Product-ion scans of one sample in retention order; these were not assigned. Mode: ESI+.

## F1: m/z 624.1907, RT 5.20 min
622.029 [100]
558.016 [3]
545.210 [5]
540.006 [9]
528.202 [3]
527.199 [13]
477.989 [3]
447.242 [3]
429.230 [4]

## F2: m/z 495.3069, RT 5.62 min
495.308 [100]
482.255 [3]
465.245 [3]
464.240 [7]
463.240 [4]
451.240 [5]
449.232 [3]
447.235 [3]
445.229 [5]
437.304 [3]
398.266 [3]
397.272 [16]
185.133 [3]
175.147 [2]
119.089 [3]
109.101 [3]

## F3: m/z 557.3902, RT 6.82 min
499.370 [11]
498.362 [51]
497.363 [100]
495.348 [6]
385.277 [7]
220.934 [4]

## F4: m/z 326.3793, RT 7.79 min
326.379 [100]
186.223 [14]

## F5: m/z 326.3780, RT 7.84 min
326.379 [100]
186.221 [27]

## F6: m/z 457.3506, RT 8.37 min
457.350 [100]
149.100 [5]

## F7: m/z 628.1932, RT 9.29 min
445.118 [5]
429.089 [11]
373.093 [3]
372.101 [7]
371.102 [28]
360.029 [7]
359.028 [18]
358.071 [5]
357.066 [18]
356.071 [34]
355.070 [100]
342.022 [5]
341.019 [12]
303.021 [3]
301.061 [6]
300.063 [12]
299.061 [38]
298.082 [3]
297.082 [12]
287.009 [4]
286.010 [7]
285.010 [27]
282.050 [5]
281.051 [13]
266.998 [11]
226.043 [5]
225.043 [18]
224.061 [11]
223.063 [50]
207.035 [5]
149.044 [7]
73.047 [6]

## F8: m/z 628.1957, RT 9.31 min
429.087 [7]
373.096 [6]
372.104 [10]
371.101 [27]
361.025 [4]
360.026 [5]
359.028 [22]
358.068 [6]
357.070 [14]
356.070 [34]
355.070 [100]
341.019 [11]
301.058 [4]
300.062 [16]
299.062 [41]
297.083 [6]
287.009 [3]
286.013 [9]
285.010 [35]
282.053 [5]
281.051 [15]
268.992 [3]
267.001 [12]
227.041 [5]
225.044 [22]
224.066 [14]
223.064 [48]
207.033 [4]
167.057 [4]
149.045 [6]
73.047 [9]

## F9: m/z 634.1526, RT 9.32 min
634.151 [100]
631.423 [11]
373.101 [11]
361.028 [13]
359.070 [10]
358.068 [23]
357.065 [28]
356.068 [21]
355.065 [11]
298.872 [10]
287.001 [9]
286.008 [11]
227.054 [10]
225.050 [10]
224.065 [14]
223.065 [27]
73.049 [14]

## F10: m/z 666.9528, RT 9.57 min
646.926 [42]
117.091 [32]
87.045 [100]

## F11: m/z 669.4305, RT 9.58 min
669.432 [100]
647.430 [4]
646.926 [9]
87.045 [21]
81.033 [5]

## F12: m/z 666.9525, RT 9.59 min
284.815 [34]
87.044 [100]

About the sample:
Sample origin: Mus musculus
MS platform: maXis
Preparation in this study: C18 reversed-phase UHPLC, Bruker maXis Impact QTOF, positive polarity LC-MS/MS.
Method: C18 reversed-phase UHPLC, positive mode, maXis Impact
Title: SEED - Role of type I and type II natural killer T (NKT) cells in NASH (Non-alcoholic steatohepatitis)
